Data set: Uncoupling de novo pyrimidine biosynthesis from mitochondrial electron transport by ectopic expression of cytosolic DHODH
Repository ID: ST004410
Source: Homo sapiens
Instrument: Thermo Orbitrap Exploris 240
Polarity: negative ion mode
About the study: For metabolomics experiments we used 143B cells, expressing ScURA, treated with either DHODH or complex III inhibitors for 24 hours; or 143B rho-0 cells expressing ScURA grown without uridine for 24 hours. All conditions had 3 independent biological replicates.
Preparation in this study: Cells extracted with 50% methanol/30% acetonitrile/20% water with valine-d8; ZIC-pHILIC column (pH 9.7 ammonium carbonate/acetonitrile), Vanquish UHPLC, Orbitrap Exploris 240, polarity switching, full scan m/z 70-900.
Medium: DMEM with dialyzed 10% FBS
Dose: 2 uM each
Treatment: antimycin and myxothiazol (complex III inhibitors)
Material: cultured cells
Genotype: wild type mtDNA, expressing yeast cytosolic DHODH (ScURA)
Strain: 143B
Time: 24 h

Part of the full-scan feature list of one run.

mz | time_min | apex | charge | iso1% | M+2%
333.220 | 6.72 | 1.1e5 | - | - | -
291.066 | 6.72 | 8.8e4 | - | - | -
164.840 | 6.74 | 3.5e5 | - | - | -
211.001 | 6.74 | 1.1e5 | - | - | -
553.991 | 6.74 | 7.8e4 | - | - | -
242.103 | 6.74 | 5.4e4 | - | - | -
68.996 | 6.75 | 1.5e6 | - | - | -
89.024 | 6.75 | 1.4e6 | - | - | -
193.979 | 6.75 | 2.5e5 | - | - | -
305.189 | 6.75 | 1.7e5 | - | - | -
490.489 | 6.75 | 6.7e4 | - | - | -
298.247 | 6.75 | 6.1e4 | - | - | -
801.339 | 6.77 | 1.2e5 | - | - | -
731.001 | 6.77 | 8.9e4 | - | - | -
500.321 | 6.77 | 8.4e4 | - | - | -
111.020 | 6.77 | 5.8e4 | - | - | -
192.051 | 6.78 | 1.9e5 | - | - | -
785.002 | 6.78 | 1.5e5 | - | - | -
255.224 | 6.78 | 1.4e5 | - | - | -
623.995 | 6.78 | 1.3e5 | - | - | -
165.040 | 6.80 | 1.7e5 | - | - | -
783.671 | 6.80 | 1.3e5 | - | - | -
354.985 | 6.80 | 9.5e4 | - | - | -
658.665 | 6.80 | 9.1e4 | - | - | -
355.984 | 6.80 | 8.4e4 | - | - | -
394.975 | 6.80 | 8.2e4 | - | - | -
383.114 | 6.80 | 7.0e4 | - | - | -
444.972 | 6.80 | 6.5e4 | - | - | -
189.077 | 6.80 | 6.5e4 | - | - | -
428.319 | 6.80 | 6.3e4 | - | - | -
835.010 | 6.80 | 5.5e4 | 3 | 213 | -
72.943 | 6.81 | 1.4e6 | - | - | -
195.811 | 6.81 | 1.1e6 | - | - | -
291.210 | 6.81 | 1.1e6 | 1 | 18 | 34
164.836 | 6.81 | 4.3e5 | - | - | -
195.976 | 6.81 | 3.9e5 | - | - | -
142.973 | 6.81 | 3.6e5 | - | - | -
140.976 | 6.81 | 3.2e5 | - | - | -
87.973 | 6.81 | 2.6e5 | - | - | -
144.970 | 6.81 | 1.8e5 | - | - | -
